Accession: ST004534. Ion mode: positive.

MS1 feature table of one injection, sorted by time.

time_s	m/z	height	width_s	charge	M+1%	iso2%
16	384.370	3.4e4	10	-	-	-
16	395.293	3.4e4	10	-	-	-
16	373.198	3.3e4	10	-	-	-
16	353.361	3.1e4	9	-	-	-
16	390.236	3.0e4	7	-	-	-
16	388.909	2.8e4	9	-	-	-
16	372.130	2.5e4	10	-	-	-
16	371.082	2.3e4	9	-	-	-
17	395.217	1.1e5	10	-	-	-
17	396.419	8.0e4	10	-	-	-
17	391.174	7.6e4	10	-	-	-
17	378.274	7.5e4	10	-	-	-
17	368.833	7.4e4	10	-	-	-
17	352.259	6.7e4	10	-	-	-
17	394.192	5.6e4	10	-	-	-
17	393.224	5.0e4	10	-	-	-
17	358.144	4.7e4	10	-	-	-
17	361.163	4.4e4	10	-	-	-
17	366.322	4.2e4	10	-	-	-
17	390.357	4.1e4	10	-	-	-
17	367.187	4.0e4	10	-	-	-
17	392.992	3.8e4	10	-	-	-
17	351.938	3.7e4	10	-	-	-
17	367.979	3.2e4	10	-	-	-
17	365.174	3.0e4	10	-	-	-
17	376.355	2.6e4	10	-	-	-
18	384.693	1.1e5	10	-	-	-
18	378.299	1.1e5	10	-	-	-
18	353.243	1.0e5	10	-	-	-
18	350.167	8.4e4	10	-	-	-
18	373.234	6.7e4	10	-	-	-
18	377.176	6.7e4	10	-	-	-
18	377.229	6.4e4	10	1	40	-
18	389.396	5.3e4	10	-	-	-
18	396.456	5.0e4	10	-	-	-
18	374.242	5.0e4	10	-	-	-
18	356.155	4.9e4	10	-	-	-
18	389.264	4.0e4	10	-	-	-
18	398.362	3.5e4	10	-	-	-
18	368.975	2.9e4	10	-	-	-
